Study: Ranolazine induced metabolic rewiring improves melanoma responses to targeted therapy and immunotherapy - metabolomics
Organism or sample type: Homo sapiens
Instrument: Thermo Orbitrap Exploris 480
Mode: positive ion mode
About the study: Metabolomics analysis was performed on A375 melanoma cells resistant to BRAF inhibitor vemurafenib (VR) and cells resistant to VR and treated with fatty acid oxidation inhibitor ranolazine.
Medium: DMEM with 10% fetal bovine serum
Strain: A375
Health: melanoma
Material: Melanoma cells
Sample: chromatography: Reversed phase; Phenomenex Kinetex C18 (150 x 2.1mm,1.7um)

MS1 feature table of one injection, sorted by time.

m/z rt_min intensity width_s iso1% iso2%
688.521 2.88 5.9e4 3 99 -
359.747 2.88 4.0e4 4 - -
357.747 2.88 4.1e4 5 - -
140.082 2.89 9.0e5 1 - -
378.757 2.89 3.0e5 4 - -
768.552 2.89 2.4e5 14 51 -
239.237 2.89 2.3e5 4 16 -
766.539 2.89 2.0e5 30 60 -
82.053 2.89 9.3e4 5 - -
769.053 2.89 8.3e4 2 149 -
781.556 2.89 3.3e5 13 - -
748.528 2.89 2.8e5 18 - -
188.000 2.89 2.3e5 7 - -
790.539 2.89 1.8e5 24 - -
255.645 2.89 1.2e5 5 - -
359.247 2.89 1.2e5 4 - -
832.583 2.89 1.1e5 14 - -
782.061 2.89 1.0e5 2 - -
572.894 2.89 1.0e5 7 - -
744.590 2.89 9.7e4 4 - -
738.033 2.89 9.4e4 6 - -
729.524 2.89 9.2e4 13 - -
585.902 2.89 6.9e4 3 - -
213.619 2.89 5.2e4 4 - -
750.534 2.89 5.1e4 7 - -
818.607 2.89 4.2e4 6 - -
742.576 2.89 4.2e4 5 - -
399.308 2.90 1.1e5 4 - -
381.131 2.90 2.1e5 10 26 -
754.536 2.91 6.3e5 13 - -
780.552 2.91 6.0e5 14 - -
806.567 2.91 2.7e5 14 - -
728.520 2.91 2.1e5 13 - -
355.282 2.91 8.3e4 4 - -
831.571 2.91 7.3e4 12 - -
376.319 2.91 7.2e4 2 - -
816.589 2.91 6.1e4 9 50 -
87.092 2.91 6.6e5 1 - -
128.118 2.91 5.3e5 1 - -
123.079 2.91 5.1e5 4 8 5
126.103 2.91 4.1e5 1 - -
110.071 2.91 3.7e5 1 - -
111.092 2.91 3.0e5 1 - -
95.060 2.91 2.4e5 1 - -
151.098 2.91 1.8e5 1 - -
96.068 2.91 1.3e5 3 - -
107.061 2.91 1.2e5 5 - -
101.035 2.91 1.1e5 1 - -
72.044 2.91 9.5e4 2 - -
76.039 2.91 9.3e4 1 - -
438.379 2.91 8.2e4 3 25 -
100.039 2.91 7.8e4 3 - -
138.066 2.91 7.6e4 6 - -
135.079 2.91 7.5e4 3 - -
121.064 2.91 7.4e4 5 - -
350.327 2.91 5.6e4 4 - -
103.087 2.91 4.9e4 4 - -
84.056 2.91 4.0e4 2 - -
755.540 2.92 2.7e5 14 - -
573.396 2.92 7.0e4 6 - -
571.886 2.92 4.4e4 6 - -
558.879 2.92 4.2e4 6 - -
111.020 2.93 4.7e5 11 - -
182.985 2.93 3.8e5 20 7 -
110.522 2.93 1.5e5 5 - -
141.959 2.93 1.5e5 17 - -
394.353 2.93 1.0e5 3 - -
833.587 2.93 6.4e4 14 - -
112.018 2.93 1.8e5 17 - -
194.115 2.93 4.4e4 11 - -
175.098 2.94 6.4e4 1 - -
206.140 2.94 5.8e4 4 - -
508.303 2.94 5.7e4 5 - -
140.068 2.95 1.7e5 10 - -
81.046 2.95 5.9e4 1 - -
128.118 2.95 6.6e5 3 - -
110.071 2.95 4.7e5 2 - -
126.103 2.95 4.7e5 4 7 -
111.092 2.95 3.8e5 4 7 -
153.113 2.95 3.2e5 4 7 -
167.129 2.95 2.0e5 4 - -
151.098 2.95 1.9e5 4 - -
155.129 2.95 1.7e5 4 - -
152.118 2.95 1.2e5 4 - -
114.103 2.95 1.1e5 7 - -
179.129 2.95 1.0e5 8 - -
192.124 2.95 1.0e5 6 - -
181.145 2.95 9.8e4 4 - -
194.140 2.95 9.7e4 3 - -
129.066 2.95 8.8e4 2 - -
115.050 2.95 8.3e4 3 - -
150.103 2.95 8.2e4 11 - -
180.124 2.95 6.5e4 11 - -
196.156 2.95 6.4e4 10 - -
90.507 2.95 6.0e4 13 - -
142.134 2.95 4.9e4 5 - -
142.098 2.95 4.4e4 9 - -
140.082 2.96 8.3e5 4 - -
87.092 2.96 6.8e5 3 - -
179.093 2.96 2.6e5 7 - -
169.145 2.96 1.4e5 3 - -
96.056 2.96 1.2e5 2 - -
100.063 2.96 1.2e5 8 - -
82.053 2.96 8.9e4 5 - -
208.156 2.96 5.2e4 8 - -
273.097 2.96 4.8e4 6 - -
141.066 2.96 4.5e4 3 - -
790.574 2.96 4.2e4 12 - -
70.065 2.97 1.3e5 4 - -
501.376 2.97 4.9e4 4 - -
549.150 2.97 1.2e5 5 48 -
496.421 2.97 8.0e4 4 33 -
452.395 2.98 1.4e5 4 32 -
408.368 2.98 1.9e5 5 24 -
413.324 2.98 1.8e5 4 24 -
457.350 2.98 1.2e5 4 30 -
175.098 2.98 9.2e4 2 - -
804.552 2.98 6.4e4 12 - -
740.557 2.98 6.2e4 11 - -
391.342 2.98 4.6e4 2 - -
359.247 2.99 4.4e4 4 - -
369.298 3.00 1.8e5 4 21 -
742.536 3.00 6.4e4 16 - -
175.098 3.00 6.0e4 2 - -
383.204 3.00 5.2e4 14 - -
770.510 3.02 5.2e4 21 - -
144.982 3.02 6.4e5 10 - -
87.092 3.03 8.1e5 4 - -
128.118 3.03 6.7e5 2 7 -
126.103 3.03 5.0e5 4 - -
111.092 3.03 4.7e5 4 5 -
97.076 3.03 4.4e5 4 - -
110.071 3.03 4.2e5 2 - -
95.061 3.03 2.9e5 1 - -
101.071 3.03 2.7e5 6 - -
96.068 3.03 2.1e5 1 - -
138.103 3.03 1.7e5 2 - -
107.061 3.03 1.7e5 1 - -
125.090 3.03 1.6e5 3 - -
131.082 3.03 1.5e5 1 - -
70.065 3.03 1.3e5 4 - -
101.107 3.03 8.5e4 4 - -
425.215 3.04 7.5e5 11 22 4
299.110 3.04 5.4e5 24 12 -
112.087 3.04 3.2e5 4 - -
408.309 3.04 2.6e5 2 23 -
364.342 3.04 1.9e5 5 20 -
284.331 3.04 1.3e5 13 - -
376.319 3.04 7.4e4 2 - -
354.337 3.04 4.6e4 2 - -
146.980 3.04 2.9e5 9 - -
226.180 3.04 2.6e5 2 17 -
228.196 3.04 1.5e5 2 - -
209.154 3.04 8.8e4 2 - -
173.132 3.04 4.1e4 2 - -
277.128 3.05 2.0e5 24 - -
186.981 3.05 6.8e4 21 - -
203.091 3.05 5.2e4 24 - -
208.170 3.05 4.6e4 2 - -
146.980 3.06 3.3e5 3 - -
74.096 3.06 2.4e5 24 - -
110.522 3.06 1.4e5 8 - -
343.286 3.06 7.5e4 5 52 -
88.112 3.06 6.0e4 18 - -
407.756 3.06 5.9e4 9 - -
111.521 3.06 4.4e4 2 - -
184.986 3.06 1.9e5 19 - -
171.149 3.07 1.5e5 25 - -
586.374 3.07 4.7e4 1 - -
163.098 3.07 5.1e5 11 - -
122.071 3.07 2.7e5 3 - -
96.056 3.07 1.2e5 2 - -
108.068 3.07 8.1e4 3 - -
241.140 3.08 5.5e4 2 - -
82.053 3.09 1.1e5 2 - -
139.988 3.09 5.0e4 18 - -
183.160 3.09 4.1e4 8 - -
157.050 3.09 4.0e4 24 - -
455.334 3.09 1.8e5 2 32 -
450.379 3.10 8.1e4 3 34 -
228.196 3.10 7.1e5 2 14 -
226.180 3.10 4.6e5 2 13 -
244.191 3.10 4.5e5 2 11 -
209.154 3.10 1.5e5 2 - -
408.308 3.10 1.4e5 2 20 -
173.132 3.10 7.1e4 2 - -
191.143 3.10 5.7e4 2 - -
670.470 3.11 9.3e4 4 - -
198.185 3.11 6.3e4 2 - -
208.170 3.11 5.8e4 2 - -
146.980 3.11 3.0e5 2 - -
294.155 3.11 5.2e4 23 - -
663.366 3.11 2.8e5 4 48 11
71.382 3.11 1.7e5 4 - -
71.494 3.11 6.5e4 4 - -
78.273 3.11 6.4e4 3 - -
71.933 3.11 5.6e4 3 - -
85.076 3.12 6.5e5 1 - -
668.452 3.12 5.3e5 3 43 -
625.410 3.12 1.3e5 4 56 12
711.495 3.12 7.8e4 3 56 -
682.468 3.12 6.7e4 4 - -
752.522 3.12 5.9e4 4 65 -
709.479 3.12 5.8e4 3 60 -
683.463 3.12 5.3e4 3 41 -
755.484 3.13 1.1e5 2 50 -
549.150 3.13 1.1e5 3 44 24
566.176 3.14 3.2e5 3 43 21
522.437 3.14 2.6e5 2 27 -
110.522 3.14 9.8e4 6 - -
144.982 3.15 7.0e5 14 - -
146.980 3.15 3.6e5 2 - -
100.112 3.15 1.6e5 24 - -
112.112 3.15 1.5e5 23 - -
102.128 3.15 1.2e5 24 - -
170.096 3.15 1.1e5 24 - -
113.017 3.15 4.4e4 3 - -
140.082 3.16 6.2e5 2 - -
101.071 3.16 2.7e5 5 - -
88.076 3.16 1.6e5 24 - -
217.105 3.16 9.3e4 23 - -
126.103 3.16 5.2e5 1 - -
163.098 3.16 5.0e5 2 - -
131.082 3.16 1.5e5 2 - -
227.409 3.16 8.5e4 4 - -
73.076 3.16 4.0e4 4 - -
146.980 3.18 2.8e5 3 - -
174.128 3.18 2.3e5 24 - -
247.167 3.18 2.1e5 25 - -
158.096 3.18 1.3e5 24 - -
175.098 3.18 9.1e4 3 - -
328.321 3.18 7.4e4 2 - -
586.374 3.19 3.0e5 2 33 -
591.329 3.20 1.6e5 2 40 -
607.304 3.20 4.0e4 2 44 -
647.392 3.20 5.0e5 2 - -
359.316 3.20 3.4e5 2 21 -
341.305 3.20 1.3e5 2 29 -
248.148 3.21 1.3e5 2 26 -
140.068 3.21 6.3e4 2 - -
110.522 3.21 6.0e4 1 - -
268.661 3.21 5.6e4 2 - -
381.131 3.21 4.7e4 5 - -
86.097 3.21 4.3e4 6 - -
76.039 3.22 9.9e4 3 - -
227.410 3.22 7.6e4 3 - -
862.626 3.22 7.9e4 5 44 -
115.123 3.22 6.5e4 11 - -
195.123 3.22 6.5e4 20 - -
128.118 3.23 7.3e5 2 - -
112.087 3.23 3.8e5 4 - -
70.065 3.23 1.9e5 3 - -
122.071 3.23 3.3e5 3 - -
136.087 3.23 2.5e5 7 - -
109.076 3.23 1.2e5 7 - -
72.081 3.23 1.2e5 8 - -
150.103 3.23 1.0e5 11 - -
108.056 3.23 5.1e4 6 - -
146.980 3.24 2.8e5 4 - -
131.082 3.24 1.2e5 4 - -
179.129 3.24 9.4e4 6 - -
87.092 3.24 9.3e5 5 - -
128.118 3.24 6.6e5 2 - -
97.076 3.24 5.9e5 4 - -
126.103 3.24 5.6e5 5 - -
111.092 3.24 5.2e5 5 - -
110.071 3.24 4.3e5 4 5 -
112.087 3.24 4.0e5 2 6 -
153.113 3.24 3.1e5 11 - -
98.071 3.24 2.5e5 3 - -
111.020 3.24 2.4e5 5 - -
138.103 3.24 2.0e5 5 - -
100.063 3.24 1.2e5 8 - -
152.118 3.24 1.1e5 9 - -
115.050 3.24 7.6e4 7 - -
154.097 3.24 6.8e4 10 - -
152.082 3.24 6.6e4 11 - -
193.145 3.24 5.7e4 3 - -
199.180 3.24 5.4e4 25 - -
156.150 3.24 4.0e4 11 - -
612.164 3.25 5.6e4 6 - -
86.079 3.26 9.8e4 4 - -
154.134 3.26 9.0e4 8 - -
229.141 3.26 4.2e4 17 - -
123.079 3.26 9.2e5 4 8 3
163.098 3.26 4.9e5 5 - -
125.090 3.26 1.9e5 4 - -
155.129 3.26 1.7e5 11 - -
96.056 3.26 1.5e5 1 - -
121.064 3.26 1.3e5 1 - -
135.079 3.26 1.3e5 1 - -
100.059 3.26 1.2e5 1 - -
148.087 3.26 1.1e5 6 - -
120.056 3.26 9.5e4 4 - -
129.066 3.26 8.9e4 3 - -
105.045 3.26 4.3e4 5 - -
103.087 3.26 4.3e4 8 - -
197.103 3.27 5.8e4 2 - -
110.522 3.27 5.1e4 2 - -
183.160 3.27 4.6e4 5 - -
796.077 3.27 4.5e4 4 - -
69.045 3.27 1.7e5 25 - -
90.977 3.27 8.6e4 17 - -
113.107 3.28 2.1e5 2 - -
101.035 3.28 2.1e5 1 - -
182.985 3.28 2.0e5 2 - -
107.061 3.28 1.8e5 6 - -
125.107 3.28 1.0e5 2 - -
169.145 3.28 9.8e4 11 - -
137.082 3.28 7.6e4 3 - -
142.134 3.28 6.0e4 2 - -
166.134 3.28 5.1e4 7 - -
130.134 3.28 4.0e4 3 - -
628.195 3.29 1.1e5 2 52 23
73.076 3.29 4.2e4 2 - -
71.060 3.29 4.0e4 7 - -
163.098 3.29 6.2e5 2 - -
114.103 3.30 1.0e5 2 - -
268.661 3.30 4.9e4 11 - -
202.109 3.31 1.4e5 14 - -
160.074 3.31 8.9e4 11 - -
591.329 3.31 4.1e4 3 - -
386.275 3.32 1.9e5 5 52 -
406.788 3.32 4.3e4 3 66 -
739.606 3.32 3.3e5 3 50 16
720.554 3.32 1.3e5 3 44 -
774.544 3.32 5.7e4 13 65 -
341.305 3.33 9.8e5 2 23 3
84.510 3.33 1.9e5 3 - -
792.590 3.33 1.0e5 3 - -
84.621 3.33 8.9e4 2 - -
376.342 3.33 8.4e4 2 22 -
267.268 3.33 8.0e4 3 17 -
835.605 3.33 7.3e4 3 - -
84.286 3.33 6.9e4 2 - -
783.068 3.33 6.2e4 2 - -
782.061 3.33 5.0e4 2 - -
774.598 3.33 4.6e4 2 43 -
769.053 3.33 4.4e4 2 - -
796.076 3.33 4.4e4 2 - -
82.053 3.33 1.5e5 3 - -
718.575 3.33 1.3e5 2 40 -
72.044 3.33 1.1e5 3 - -
744.590 3.33 9.0e4 3 48 -
716.559 3.33 5.3e4 3 41 -
565.430 3.34 1.1e5 4 73 -
117.066 3.34 4.6e4 2 - -
140.082 3.34 8.6e5 1 - -
95.061 3.34 4.0e5 2 - -
248.148 3.34 1.4e5 11 - -
128.118 3.35 5.0e5 2 - -
110.071 3.35 3.1e5 3 - -
84.081 3.35 2.1e5 3 - -
163.098 3.36 5.5e5 3 - -
87.092 3.36 4.8e5 2 - -
97.076 3.36 4.0e5 2 - -
111.092 3.36 3.0e5 2 - -
146.980 3.36 1.6e5 2 - -
72.081 3.37 5.1e4 2 - -
560.501 3.38 8.4e4 6 - -
128.118 3.38 3.4e5 1 - -
248.649 3.38 4.0e4 14 - -
123.079 3.39 8.3e5 8 - -
538.520 3.39 5.3e4 8 - -
175.098 3.41 7.5e4 2 - -
693.398 3.41 4.6e4 5 48 -
87.092 3.43 9.0e5 5 - -
128.118 3.43 7.2e5 7 - -
163.098 3.43 5.4e5 4 - -
126.103 3.43 5.3e5 7 - -
110.071 3.43 4.9e5 6 - -
111.092 3.43 4.6e5 9 - -
113.107 3.43 2.2e5 9 - -
99.092 3.43 2.2e5 9 - -
101.035 3.43 1.7e5 5 - -
114.103 3.43 1.1e5 7 - -
101.107 3.43 1.1e5 1 - -
125.107 3.43 9.9e4 1 - -
647.392 3.45 4.6e5 11 39 9
704.452 3.45 6.9e4 8 56 -
153.113 3.45 3.1e5 6 - -
146.980 3.45 2.8e5 4 - -
82.053 3.45 1.4e5 9 - -
81.046 3.45 6.9e4 6 - -
227.410 3.46 7.7e4 2 - -
84.510 3.46 9.5e4 6 - -
663.366 3.46 8.9e4 9 - -
140.082 3.47 9.1e5 6 - -
175.098 3.47 1.3e5 2 - -
152.082 3.47 8.8e4 5 - -
159.067 3.47 4.8e4 2 - -
177.077 3.47 4.7e4 2 - -
110.522 3.47 4.5e4 1 - -
88.095 3.47 4.1e4 9 - -
157.050 3.47 4.0e4 6 - -
163.098 3.47 5.2e5 6 - -
101.071 3.47 3.0e5 6 - -
70.065 3.47 1.9e5 5 - -
202.109 3.47 1.4e5 7 10 -
284.295 3.47 1.1e5 3 19 -
